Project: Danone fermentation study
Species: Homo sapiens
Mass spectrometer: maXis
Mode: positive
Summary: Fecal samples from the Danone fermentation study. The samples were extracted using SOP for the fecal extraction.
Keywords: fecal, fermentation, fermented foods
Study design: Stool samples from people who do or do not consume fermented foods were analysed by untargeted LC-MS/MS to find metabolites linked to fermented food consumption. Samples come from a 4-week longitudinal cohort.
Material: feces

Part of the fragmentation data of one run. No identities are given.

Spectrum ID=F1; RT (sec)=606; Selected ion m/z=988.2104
(81.0308, 11)
(87.0435, 39)
(99.0801, 17)
(117.0886, 31)
(175.1312, 30)
(389.2563, 18)
(447.2945, 22)
(505.3308, 34)
(563.3808, 25)
(621.4207, 33)
(679.4594, 27)
(737.5113, 41)
(738.5092, 11)
(795.5423, 34)
(796.5385, 12)
(853.5870, 33)
(911.6306, 16)
(912.6224, 11)
(965.6509, 22)
(966.1582, 17)
(966.6667, 13)
(969.6635, 20)
(984.7117, 17)
(985.2296, 14)
(985.7378, 11)
(986.1929, 55)
(986.6818, 47)
(988.2170, 100)

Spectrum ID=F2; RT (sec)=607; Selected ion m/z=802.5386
(87.0432, 16)
(117.0945, 7)
(175.1382, 14)
(233.1773, 6)
(287.1874, 6)
(305.8703, 7)
(344.1126, 7)
(370.3612, 6)
(437.2733, 8)
(487.3056, 7)
(526.2521, 8)
(667.4855, 5)
(737.5151, 5)
(739.7698, 5)
(783.8820, 10)
(784.2659, 6)
(784.5526, 6)
(791.5668, 7)
(799.2259, 21)
(799.5496, 10)
(799.8940, 5)
(800.0383, 6)
(800.4809, 7)
(800.5478, 20)
(800.6292, 6)
(800.8889, 46)
(802.5391, 100)

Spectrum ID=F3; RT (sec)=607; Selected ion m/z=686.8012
(81.0318, 17)
(99.0811, 14)
(117.0899, 23)
(175.1323, 15)
(186.1221, 19)
(248.1638, 12)
(267.1750, 10)
(286.8613, 13)
(302.2047, 11)
(313.2207, 8)
(467.3093, 8)
(496.3380, 13)
(505.3490, 10)
(506.3419, 8)
(545.3551, 8)
(667.4589, 36)
(667.7970, 53)
(668.1252, 60)
(668.4670, 16)
(684.3978, 10)
(684.4812, 11)
(684.5701, 8)
(684.8114, 11)
(685.1476, 8)
(686.8069, 100)

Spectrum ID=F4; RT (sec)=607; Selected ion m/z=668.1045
(81.0310, 51)
(87.0447, 38)
(99.0800, 41)
(101.0959, 43)
(117.0904, 63)
(175.1340, 66)
(186.1238, 68)
(233.1717, 37)
(244.1656, 41)
(247.8298, 78)
(267.1791, 100)
(273.1888, 54)
(286.8593, 57)
(305.8741, 43)
(325.2173, 48)
(380.2502, 37)
(389.2565, 84)
(409.2706, 70)
(409.7705, 49)
(438.2918, 51)
(447.2946, 81)
(467.3145, 72)
(496.3289, 49)
(563.3809, 81)
(621.4174, 63)
(665.8009, 76)
(666.1407, 79)
(666.4683, 64)

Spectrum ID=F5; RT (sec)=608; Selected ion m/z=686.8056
(81.0315, 4)
(87.0449, 3)
(99.0835, 4)
(101.0663, 4)
(117.0922, 13)
(186.1278, 3)
(215.1451, 4)
(233.1757, 4)
(247.1567, 4)
(247.8264, 6)
(267.8495, 4)
(273.1868, 4)
(285.8585, 4)
(302.2069, 3)
(467.8324, 4)
(563.3649, 3)
(667.4554, 19)
(667.7921, 19)
(668.1321, 16)
(668.4592, 4)
(669.1250, 4)
(679.4567, 8)
(680.1459, 4)
(683.4431, 6)
(684.4701, 12)
(684.8269, 5)
(685.1525, 6)
(686.8030, 100)

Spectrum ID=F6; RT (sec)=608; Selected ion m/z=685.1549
(81.0313, 51)
(97.0665, 30)
(117.0892, 64)
(157.1231, 28)
(175.1383, 40)
(186.1246, 37)
(200.1216, 39)
(248.1680, 47)
(256.1663, 32)
(305.2102, 27)
(306.2021, 27)
(325.8943, 34)
(365.1346, 46)
(367.1414, 60)
(429.2930, 32)
(467.8121, 44)
(621.4260, 28)
(667.4683, 100)
(667.7961, 44)
(668.4564, 53)
(683.4435, 54)
(685.1607, 70)

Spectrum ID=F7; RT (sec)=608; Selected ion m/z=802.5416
(81.0313, 6)
(87.0420, 10)
(101.0946, 7)
(117.0879, 7)
(134.0950, 5)
(233.1741, 7)
(261.1587, 6)
(311.2065, 6)
(365.1371, 9)
(457.2886, 6)
(475.2900, 9)
(517.3996, 6)
(583.8931, 6)
(668.1260, 6)
(678.4808, 6)
(705.4384, 9)
(769.0408, 6)
(783.0045, 6)
(783.5297, 12)
(783.8787, 12)
(798.6901, 6)
(799.5743, 7)
(800.4912, 7)
(800.5562, 48)
(800.7960, 6)
(800.8937, 34)
(802.5467, 100)

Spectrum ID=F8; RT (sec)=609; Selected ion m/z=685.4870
(87.0424, 43)
(101.0979, 29)
(117.0905, 100)
(157.1238, 51)
(175.1322, 30)
(186.1216, 58)
(197.1209, 29)
(233.1741, 39)
(247.1596, 42)
(267.1808, 35)
(273.1841, 42)
(286.8580, 27)
(331.2260, 30)
(344.2254, 29)
(344.9014, 45)
(363.9191, 36)
(365.1365, 36)
(408.2654, 27)
(438.2976, 36)
(445.2756, 33)
(447.2936, 30)
(496.3218, 27)
(545.3671, 45)
(667.7966, 58)
(668.1250, 55)
(679.4704, 48)
(683.4482, 33)
(683.4913, 30)

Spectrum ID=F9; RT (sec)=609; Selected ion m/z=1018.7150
(87.0430, 8)
(117.0892, 4)
(175.1309, 3)
(186.1250, 5)
(337.1028, 3)
(338.1174, 4)
(447.2847, 4)
(461.3108, 4)
(676.5943, 3)
(679.4575, 5)
(795.5390, 3)
(850.6642, 3)
(912.6561, 3)
(939.6912, 4)
(964.9593, 4)
(989.1725, 4)
(989.6964, 8)
(990.1680, 7)
(990.7015, 5)
(1009.6659, 4)
(1014.7644, 5)
(1015.4074, 3)
(1015.7308, 8)
(1016.0522, 5)
(1016.2175, 8)
(1016.4105, 5)
(1016.7517, 6)
(1018.7132, 100)

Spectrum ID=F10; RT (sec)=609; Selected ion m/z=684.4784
(87.0452, 43)
(99.0799, 52)
(117.0906, 47)
(206.1427, 38)
(227.8083, 39)
(244.1658, 38)
(267.1666, 41)
(302.2099, 43)
(305.2017, 41)
(305.8754, 42)
(313.1994, 70)
(338.1161, 45)
(365.1372, 100)
(366.1382, 92)
(367.1359, 77)
(371.2424, 49)
(380.2425, 40)
(387.2313, 43)
(389.2534, 39)
(447.2950, 52)
(459.3074, 44)
(505.3335, 36)
(525.3472, 38)
(667.7958, 52)
(679.4466, 50)
(680.4620, 38)
(680.7129, 38)
(684.4861, 45)

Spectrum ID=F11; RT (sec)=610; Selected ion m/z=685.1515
(81.0307, 44)
(87.0422, 53)
(117.0897, 78)
(157.1181, 45)
(159.1249, 26)
(175.1333, 33)
(186.1192, 28)
(233.1704, 56)
(264.1820, 31)
(267.1689, 50)
(273.1935, 27)
(286.8650, 36)
(305.8730, 82)
(325.2149, 54)
(337.1088, 31)
(338.1150, 35)
(339.1106, 26)
(343.8908, 33)
(344.9059, 33)
(366.1404, 34)
(367.1429, 37)
(467.8079, 33)
(503.3135, 55)
(621.4207, 62)
(661.4522, 28)
(679.4515, 36)
(683.4570, 55)
(685.1439, 100)

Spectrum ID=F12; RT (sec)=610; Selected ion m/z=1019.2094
(186.1298, 3)
(240.1605, 3)
(447.3072, 3)
(451.2323, 3)
(545.3894, 3)
(621.4241, 3)
(679.4553, 4)
(682.8062, 3)
(795.5540, 5)
(890.2277, 3)
(939.1633, 3)
(989.6693, 7)
(989.7073, 9)
(990.1794, 5)
(990.2226, 4)
(990.6974, 3)
(991.2056, 3)
(995.1788, 4)
(996.5983, 3)
(1015.2125, 7)
(1015.3849, 5)
(1015.7079, 9)
(1016.1354, 4)
(1016.2252, 20)
(1016.7263, 10)
(1017.2428, 12)
(1017.6859, 46)
(1019.2073, 100)

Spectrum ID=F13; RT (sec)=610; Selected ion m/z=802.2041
(81.0323, 7)
(87.0440, 18)
(99.0797, 6)
(118.0955, 8)
(204.1275, 6)
(315.8781, 5)
(345.2188, 6)
(411.9442, 6)
(417.2524, 6)
(467.3054, 6)
(603.4030, 5)
(612.4098, 7)
(783.5508, 6)
(786.5684, 5)
(787.4764, 5)
(798.6990, 6)
(799.2427, 7)
(799.4794, 5)
(799.5480, 6)
(799.5896, 5)
(800.0257, 5)
(800.4434, 7)
(800.5406, 54)
(800.6597, 6)
(802.2028, 100)

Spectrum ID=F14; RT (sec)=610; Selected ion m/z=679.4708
(337.1036, 52)
(338.1072, 7)
(365.1346, 100)
(366.1378, 21)
(676.7816, 8)
(677.1296, 9)
(677.4114, 17)

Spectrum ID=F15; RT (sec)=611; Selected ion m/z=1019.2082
(87.0438, 6)
(99.0789, 7)
(101.0956, 3)
(117.0956, 4)
(201.1308, 3)
(337.1021, 4)
(399.2349, 2)
(447.2901, 3)
(505.3386, 3)
(737.4885, 2)
(795.5436, 7)
(854.5976, 3)
(970.6820, 4)
(988.6606, 3)
(989.1508, 4)
(989.7005, 4)
(1015.1873, 5)
(1015.2380, 5)
(1015.7068, 12)
(1016.0490, 2)
(1016.2211, 18)
(1016.7369, 18)
(1017.2225, 6)
(1017.6021, 5)
(1017.6896, 53)
(1019.2090, 100)

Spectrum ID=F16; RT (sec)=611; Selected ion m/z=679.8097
(337.1046, 49)
(338.1064, 10)
(365.1357, 100)
(366.1393, 19)
(367.1469, 6)
(663.4449, 4)
(676.7954, 6)
(677.1232, 7)
(677.4102, 14)
(677.4532, 9)

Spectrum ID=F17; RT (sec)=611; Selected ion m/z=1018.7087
(81.0286, 2)
(175.1332, 3)
(200.1206, 3)
(233.1826, 2)
(371.2302, 2)
(389.2621, 2)
(563.3799, 3)
(621.4116, 3)
(679.4673, 2)
(737.5108, 4)
(795.5485, 2)
(851.5372, 2)
(853.6006, 2)
(989.6900, 3)
(995.1982, 3)
(995.6938, 2)
(1007.7189, 2)
(1015.2081, 8)
(1015.4751, 2)
(1015.6232, 2)
(1015.7060, 13)
(1016.0446, 3)
(1016.2324, 17)
(1016.6581, 2)
(1016.7347, 14)
(1017.0077, 2)
(1017.1516, 3)
(1018.7079, 100)

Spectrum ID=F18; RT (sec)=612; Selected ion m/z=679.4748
(337.1048, 60)
(338.1080, 9)
(365.1366, 100)
(366.1406, 18)
(676.7823, 11)
(677.1280, 12)
(677.4130, 22)
(677.4567, 11)

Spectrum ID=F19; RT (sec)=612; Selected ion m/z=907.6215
(81.0700, 4)
(87.0426, 9)
(157.1233, 10)
(245.1398, 4)
(273.1726, 4)
(274.8592, 5)
(337.1029, 9)
(437.5171, 5)
(503.3238, 5)
(563.3795, 6)
(687.1404, 8)
(716.4505, 5)
(754.4606, 5)
(761.4560, 8)
(801.1967, 5)
(827.4368, 5)
(870.0891, 4)
(875.8088, 6)
(884.6195, 11)
(903.1212, 11)
(903.5334, 5)
(903.6348, 15)
(904.1296, 8)
(904.6076, 11)
(905.0846, 8)
(905.1354, 18)
(905.6383, 26)
(907.6124, 100)

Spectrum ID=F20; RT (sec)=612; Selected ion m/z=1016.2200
(81.0319, 21)
(87.0436, 24)
(99.0785, 27)
(360.2591, 18)
(365.1361, 20)
(390.7323, 13)
(621.4196, 31)
(679.3655, 15)
(679.4697, 33)
(681.4776, 15)
(699.0048, 14)
(738.5037, 23)
(795.5441, 29)
(811.5571, 14)
(836.5881, 18)
(853.5812, 30)
(854.5742, 15)
(911.6384, 15)
(931.6436, 22)
(932.7073, 15)
(969.6660, 21)
(972.9226, 16)
(994.6808, 27)
(995.1658, 17)
(1013.2109, 22)
(1013.7078, 18)
(1014.2543, 28)
(1016.2226, 100)

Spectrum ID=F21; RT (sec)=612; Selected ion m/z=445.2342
(101.0724, 7)
(171.1188, 4)
(177.0317, 3)
(204.0574, 3)
(213.0125, 5)
(216.9279, 4)
(245.1096, 2)
(259.0338, 2)
(265.1060, 3)
(275.0889, 2)
(311.0915, 5)
(316.0958, 3)
(318.1056, 2)
(333.1037, 5)
(334.1148, 3)
(365.1363, 3)
(378.9161, 4)
(380.9814, 3)
(384.9524, 3)
(389.0974, 3)
(399.0796, 4)
(400.8954, 3)
(401.2509, 4)
(428.3642, 3)
(443.1714, 3)
(443.2717, 8)
(443.3347, 53)
(445.2367, 100)

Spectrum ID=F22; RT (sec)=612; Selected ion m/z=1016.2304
(87.0431, 59)
(200.1281, 27)
(233.1673, 14)
(331.2284, 14)
(338.1128, 24)
(365.1434, 14)
(371.2319, 14)
(389.2404, 38)
(429.2923, 33)
(447.2942, 25)
(488.3252, 22)
(506.3407, 14)
(563.3684, 37)
(565.3746, 14)
(621.4186, 23)
(646.4260, 14)
(679.4561, 33)
(680.4572, 17)
(737.5177, 32)
(765.4868, 17)
(784.3775, 14)
(795.5439, 42)
(853.5845, 17)
(908.7120, 15)
(994.6810, 25)
(995.1948, 25)
(997.6499, 22)
(1016.2205, 100)

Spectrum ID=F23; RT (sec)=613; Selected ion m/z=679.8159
(117.0896, 7)
(175.1310, 4)
(337.1044, 52)
(338.1056, 8)
(365.1361, 100)
(366.1387, 24)
(676.7870, 13)
(677.1188, 9)
(677.4140, 15)
(677.4521, 11)

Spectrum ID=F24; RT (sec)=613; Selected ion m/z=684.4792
(81.0305, 88)
(87.0437, 99)
(99.0806, 73)
(117.0886, 72)
(157.1234, 48)
(175.1322, 69)
(186.1216, 55)
(215.1438, 66)
(247.8261, 73)
(267.1801, 60)
(273.1863, 49)
(286.8587, 47)
(305.8708, 64)
(325.2219, 100)
(365.1361, 53)
(366.1389, 53)
(389.2485, 50)
(409.2636, 50)
(447.2917, 60)
(496.3370, 64)
(496.8360, 57)
(505.3297, 51)
(563.3823, 54)
(679.4620, 70)
(679.8078, 56)
(682.8179, 44)

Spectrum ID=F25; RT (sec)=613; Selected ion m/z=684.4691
(81.0312, 37)
(87.0441, 46)
(99.0786, 37)
(117.0912, 100)
(157.1221, 29)
(186.1229, 32)
(233.1759, 26)
(244.1627, 37)
(247.8308, 27)
(267.1752, 48)
(273.1870, 29)
(305.8737, 28)
(313.2005, 37)
(325.2218, 45)
(331.2261, 27)
(366.1391, 26)
(389.2493, 30)
(409.2694, 43)
(409.7688, 30)
(438.2883, 35)
(447.2925, 39)
(503.3119, 28)
(505.3374, 33)
(525.3509, 56)
(563.3740, 33)
(621.4156, 32)
(679.4611, 67)
(679.8152, 35)

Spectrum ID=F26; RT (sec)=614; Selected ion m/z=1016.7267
(81.0300, 10)
(87.0431, 49)
(115.0746, 10)
(117.0919, 14)
(175.1338, 12)
(200.1248, 11)
(203.1310, 11)
(233.1756, 13)
(389.2458, 15)
(447.2909, 13)
(506.3302, 11)
(563.3694, 14)
(621.4186, 24)
(679.4567, 19)
(737.5001, 14)
(796.5413, 11)
(853.5793, 14)
(911.6166, 18)
(966.1495, 13)
(970.6653, 11)
(994.6894, 23)
(995.1729, 24)
(1012.7335, 11)
(1012.7591, 11)
(1014.2799, 19)
(1014.7493, 12)
(1015.1921, 40)
(1016.7288, 100)

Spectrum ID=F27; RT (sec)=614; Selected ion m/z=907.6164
(175.1349, 7)
(219.2404, 5)
(226.9461, 8)
(247.8325, 5)
(315.2004, 5)
(337.1039, 6)
(496.8353, 5)
(597.3348, 5)
(686.8080, 6)
(758.8538, 6)
(784.2083, 8)
(828.2259, 5)
(864.5916, 7)
(874.1157, 7)
(884.6257, 18)
(885.1126, 12)
(885.6080, 6)
(903.1223, 7)
(903.6207, 12)
(903.6678, 6)
(904.2845, 5)
(904.6243, 10)
(904.9725, 9)
(905.1332, 22)
(905.3019, 7)
(905.5323, 6)
(905.6373, 38)
(907.6148, 100)

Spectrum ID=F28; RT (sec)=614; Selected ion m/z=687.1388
(81.0312, 2)
(87.0440, 3)
(99.0794, 3)
(117.0904, 4)
(175.1314, 3)
(186.1248, 2)
(215.1439, 2)
(233.1724, 2)
(244.1652, 2)
(247.8307, 2)
(267.1811, 2)
(286.8599, 2)
(305.8726, 3)
(306.2055, 1)
(389.2534, 2)
(409.2685, 3)
(447.2964, 3)
(496.3315, 1)
(505.3337, 2)
(525.3470, 2)
(621.4095, 2)
(679.4719, 3)
(684.4719, 2)
(684.8084, 3)
(685.1492, 5)
(685.4397, 10)
(685.4828, 7)
(687.1383, 100)

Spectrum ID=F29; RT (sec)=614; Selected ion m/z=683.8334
(81.0310, 62)
(87.0452, 49)
(99.0788, 42)
(117.0902, 67)
(175.1310, 91)
(186.1214, 58)
(215.1426, 54)
(233.1710, 45)
(267.1759, 73)
(305.8752, 73)
(306.2105, 47)
(331.2137, 49)
(337.1039, 57)
(338.1088, 48)
(365.1354, 91)
(366.1389, 100)
(380.2451, 64)
(409.2708, 73)
(409.7660, 44)
(438.2912, 73)
(447.2926, 65)
(467.3199, 42)
(496.3360, 54)
(496.8235, 40)
(563.3822, 55)
(621.4155, 49)
(679.4687, 94)
(680.4821, 65)

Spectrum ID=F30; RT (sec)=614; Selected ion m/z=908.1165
(81.0291, 5)
(157.1209, 6)
(206.1370, 4)
(242.2909, 4)
(256.1649, 4)
(337.0981, 7)
(409.7711, 5)
(687.1381, 4)
(701.5068, 6)
(702.4985, 4)
(704.5582, 4)
(766.9535, 4)
(805.5523, 4)
(830.9125, 5)
(863.5683, 6)
(873.1841, 4)
(874.6237, 8)
(884.6147, 9)
(885.1006, 5)
(885.6187, 12)
(903.7507, 5)
(904.1615, 10)
(904.7045, 5)
(904.9385, 7)
(905.1420, 28)
(905.6359, 25)
(906.1441, 24)
(908.1207, 100)

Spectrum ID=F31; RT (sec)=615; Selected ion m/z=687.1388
(81.0306, 2)
(87.0447, 2)
(99.0792, 2)
(101.0950, 2)
(117.0902, 4)
(175.1344, 2)
(186.1244, 2)
(215.1449, 2)
(233.1763, 2)
(244.1668, 2)
(247.8271, 2)
(267.1768, 3)
(305.8755, 2)
(325.2162, 3)
(363.9150, 2)
(389.2519, 2)
(409.2723, 2)
(438.2864, 2)
(447.2986, 2)
(467.3125, 2)
(563.3723, 2)
(621.4167, 3)
(679.4672, 3)
(684.4660, 2)
(684.8109, 2)
(685.1482, 5)
(685.4359, 23)
(687.1393, 100)

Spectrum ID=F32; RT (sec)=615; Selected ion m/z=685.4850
(87.0441, 51)
(99.0798, 55)
(101.0953, 38)
(117.0900, 100)
(157.1191, 39)
(175.1308, 57)
(186.1262, 33)
(215.1452, 45)
(233.1745, 67)
(267.1754, 38)
(273.1875, 85)
(325.2206, 57)
(331.2196, 39)
(371.2399, 38)
(389.2505, 55)
(409.2643, 34)
(438.7905, 38)
(447.2940, 77)
(467.3071, 52)
(496.3327, 34)
(505.3384, 77)
(563.3734, 34)
(621.4194, 42)
(679.4691, 82)
(679.8028, 47)
(680.4713, 32)

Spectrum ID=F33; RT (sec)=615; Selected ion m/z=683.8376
(81.0309, 50)
(87.0436, 79)
(99.0805, 45)
(117.0905, 100)
(175.1325, 71)
(186.1247, 48)
(233.1738, 54)
(244.1660, 49)
(247.8278, 76)
(267.1797, 85)
(325.2198, 42)
(363.9156, 41)
(365.1364, 69)
(366.1378, 97)
(389.2492, 51)
(409.2678, 58)
(438.2921, 47)
(439.2054, 41)
(447.2926, 68)
(467.3070, 58)
(496.3304, 49)
(505.3372, 68)
(525.3480, 45)
(563.3738, 52)
(621.4216, 68)
(663.4601, 54)
(679.4670, 88)
(680.4677, 52)

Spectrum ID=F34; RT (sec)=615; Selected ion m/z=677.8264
(233.1762, 5)
(267.1778, 4)
(337.1050, 39)
(338.1081, 8)
(365.1375, 100)
(366.1395, 20)
(383.1361, 4)
(389.2464, 4)
(409.2644, 4)
(438.2867, 5)
(439.2041, 4)
(467.3068, 4)
(495.2668, 6)
(496.3314, 6)
(505.3323, 4)
(551.3254, 5)
(607.3873, 5)
(663.4558, 9)
(664.4645, 4)

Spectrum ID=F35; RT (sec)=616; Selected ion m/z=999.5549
(337.1038, 100)
(338.1074, 16)
(685.4335, 15)
(686.4378, 7)

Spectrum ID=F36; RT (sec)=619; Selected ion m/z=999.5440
(337.1033, 100)
(338.1056, 19)
(339.1080, 5)
(685.4357, 15)
(686.4373, 5)

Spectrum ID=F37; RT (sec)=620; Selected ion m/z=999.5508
(337.1047, 100)
(338.1099, 15)
(685.4365, 15)
(686.4387, 8)

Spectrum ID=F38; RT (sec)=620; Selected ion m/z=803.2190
(87.0460, 14)
(99.0816, 7)
(110.0912, 5)
(141.1356, 5)
(157.1248, 5)
(197.1134, 5)
(200.1236, 9)
(215.1471, 6)
(229.1375, 8)
(233.1818, 4)
(302.2068, 5)
(365.1374, 6)
(373.9292, 6)
(380.2477, 6)
(389.2471, 5)
(497.3460, 5)
(505.3329, 5)
(687.4808, 6)
(777.5296, 5)
(795.5418, 6)
(799.5693, 10)
(800.2494, 7)
(800.5673, 16)
(800.8792, 17)
(801.2344, 18)
(801.5735, 18)
(801.6788, 5)
(803.2205, 100)

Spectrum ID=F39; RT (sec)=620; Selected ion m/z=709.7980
(226.9530, 5)
(337.1046, 6)
(365.1367, 100)
(366.1369, 25)
(686.8001, 36)
(687.1386, 53)
(687.4758, 26)
(687.8110, 15)
(688.1346, 5)
(706.1433, 19)
(706.4720, 11)
(706.5601, 4)
(706.8143, 11)
(707.1500, 9)
(707.4393, 6)
(707.4808, 6)
(707.9729, 5)

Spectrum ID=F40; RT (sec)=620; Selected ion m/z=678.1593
(99.0802, 6)
(117.0887, 7)
(186.1232, 7)
(215.1470, 6)
(247.8305, 11)
(327.0764, 6)
(337.1059, 45)
(338.1071, 11)
(365.1354, 100)
(366.1417, 21)
(380.2462, 10)
(383.1419, 10)
(389.2515, 7)
(409.2676, 6)
(429.2789, 6)
(438.2902, 13)
(439.2018, 10)
(447.2906, 8)
(467.3101, 9)
(495.2648, 11)
(496.2760, 7)
(505.3318, 11)
(551.3283, 15)
(552.3287, 6)
(607.3947, 9)
(663.4551, 26)
(664.4577, 10)
(675.4468, 6)

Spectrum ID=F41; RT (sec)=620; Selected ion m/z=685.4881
(81.0312, 37)
(99.0804, 44)
(101.0961, 35)
(117.0912, 75)
(157.1223, 43)
(175.1320, 55)
(186.1235, 52)
(215.1454, 49)
(233.1761, 45)
(244.1663, 42)
(247.8327, 57)
(267.1794, 49)
(286.8598, 47)
(305.8702, 74)
(325.2197, 29)
(389.2551, 46)
(409.2694, 39)
(438.2873, 40)
(447.2977, 61)
(467.3124, 48)
(496.3345, 50)
(505.3376, 53)
(525.3542, 40)
(563.3787, 42)
(621.4219, 50)
(679.4675, 100)
(679.8087, 36)
(680.4768, 34)

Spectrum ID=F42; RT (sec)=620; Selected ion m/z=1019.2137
(81.0312, 1)
(117.0907, 1)
(175.1347, 1)
(389.2529, 1)
(447.2981, 1)
(505.3379, 1)
(563.3779, 2)
(621.4236, 2)
(679.4679, 2)
(680.4647, 2)
(737.5048, 3)
(738.5183, 1)
(795.5419, 2)
(796.5506, 1)
(853.5967, 2)
(854.6003, 1)
(911.6332, 1)
(969.6702, 1)
(970.6826, 1)
(995.1879, 2)
(995.7050, 1)
(1015.2126, 2)
(1015.7120, 2)
(1016.2357, 10)
(1016.7398, 13)
(1017.2425, 7)
(1017.6896, 14)
(1019.2162, 100)

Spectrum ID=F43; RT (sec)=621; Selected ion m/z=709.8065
(365.1362, 100)
(366.1029, 4)
(366.1411, 19)
(686.8058, 41)
(687.1359, 55)
(687.3570, 4)
(687.4733, 28)
(687.8077, 8)
(706.1513, 14)
(706.4968, 10)
(706.8299, 12)
(707.1573, 5)
(707.4658, 6)
(707.4996, 6)

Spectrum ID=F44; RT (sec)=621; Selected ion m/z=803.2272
(87.0433, 8)
(99.0800, 7)
(101.0720, 4)
(115.0717, 6)
(145.0879, 4)
(251.1955, 5)
(276.8464, 4)
(313.2033, 4)
(322.7372, 4)
(341.1914, 6)
(467.3012, 4)
(525.3468, 5)
(554.3746, 4)
(612.9235, 5)
(687.4964, 4)
(698.4903, 4)
(705.4804, 4)
(737.5096, 7)
(783.8981, 4)
(799.4662, 4)
(799.9182, 7)
(799.9692, 4)
(800.5672, 9)
(800.8933, 16)
(801.2303, 12)
(801.5727, 30)
(803.2211, 100)

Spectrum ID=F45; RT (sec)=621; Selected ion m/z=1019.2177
(81.0346, 1)
(87.0451, 1)
(99.0803, 1)
(117.0903, 1)
(175.1352, 1)
(447.2908, 1)
(505.3395, 1)
(563.3798, 1)
(621.4227, 1)
(679.4630, 1)
(680.4644, 1)
(737.5082, 2)
(738.4969, 1)
(795.5416, 2)
(796.5514, 1)
(853.6060, 1)
(911.6381, 1)
(969.6802, 1)
(970.6701, 1)
(995.1828, 1)
(1015.1984, 2)
(1015.2594, 1)
(1015.7146, 3)
(1016.2325, 13)
(1016.7397, 15)
(1017.2398, 12)
(1017.6873, 12)
(1019.2162, 100)

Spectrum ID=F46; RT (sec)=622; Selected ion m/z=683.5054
(99.0805, 59)
(117.0915, 100)
(175.1337, 42)
(233.1769, 45)
(247.8329, 66)
(267.1794, 50)
(273.1896, 46)
(302.2091, 40)
(305.8736, 54)
(325.2214, 54)
(365.1387, 58)
(366.1407, 65)
(380.2472, 55)
(389.2532, 81)
(409.2677, 82)
(438.2908, 70)
(447.2988, 99)
(467.3111, 68)
(467.8125, 51)
(496.3350, 59)
(505.3340, 56)
(525.3518, 49)
(563.3798, 59)
(621.4193, 99)
(663.4590, 71)
(664.4592, 53)
(679.4645, 83)
(680.4678, 59)

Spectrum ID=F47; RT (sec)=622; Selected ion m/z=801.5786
(87.0431, 69)
(175.1331, 100)
(233.1698, 35)
(276.8500, 36)
(310.1826, 29)
(447.2916, 40)
(451.2886, 32)
(467.3102, 70)
(496.8367, 31)
(525.8591, 53)
(538.3473, 34)
(583.4017, 34)
(621.4194, 40)
(686.8188, 38)
(687.1357, 32)
(687.8040, 29)
(787.3868, 42)
(787.8687, 38)
(799.0237, 32)
(799.5421, 44)
(800.0289, 31)
(801.5783, 83)

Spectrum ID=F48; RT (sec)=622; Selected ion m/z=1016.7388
(87.0444, 7)
(88.0511, 7)
(117.0916, 10)
(175.1320, 11)
(505.3387, 25)
(561.3593, 6)
(563.3870, 12)
(619.3961, 7)
(621.4183, 14)
(677.4664, 8)
(679.4606, 32)
(737.5020, 16)
(738.5143, 17)
(795.5419, 16)
(796.5426, 15)
(853.5799, 18)
(854.5902, 9)
(911.6364, 11)
(912.6233, 7)
(932.1496, 6)
(969.6616, 13)
(995.1897, 7)
(1007.7182, 7)
(1013.7453, 7)
(1014.2742, 8)
(1014.7568, 9)
(1015.2139, 19)
(1016.7394, 100)

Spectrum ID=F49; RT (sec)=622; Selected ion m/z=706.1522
(175.1357, 6)
(365.1383, 100)
(366.1360, 13)
(379.2379, 5)
(686.8068, 20)
(687.1423, 26)
(687.4670, 13)
(687.8157, 6)
(704.1558, 8)
(704.4925, 8)
(706.1487, 45)

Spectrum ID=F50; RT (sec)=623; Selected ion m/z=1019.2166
(87.0440, 2)
(99.0788, 2)
(117.0919, 2)
(186.1285, 1)
(331.2124, 1)
(371.2397, 1)
(447.3027, 1)
(563.3818, 2)
(621.4129, 2)
(679.4691, 3)
(737.4971, 2)
(795.5486, 2)
(796.5463, 1)
(797.5527, 1)
(853.5825, 2)
(854.5857, 1)
(911.6287, 1)
(912.6351, 2)
(969.6932, 1)
(995.1772, 1)
(1015.2070, 1)
(1015.3699, 1)
(1015.7042, 2)
(1016.2372, 10)
(1016.7333, 10)
(1017.2379, 9)
(1017.6948, 6)
(1019.2136, 100)

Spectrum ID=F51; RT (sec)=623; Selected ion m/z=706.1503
(117.0902, 9)
(175.1272, 4)
(337.0964, 4)
(365.1381, 100)
(366.1371, 33)
(367.1382, 7)
(619.4031, 5)
(686.8016, 38)
(687.1337, 29)
(687.4802, 18)
(687.8073, 7)
(688.1531, 6)
(703.8182, 7)
(704.1480, 8)
(704.4815, 7)
(706.1515, 74)
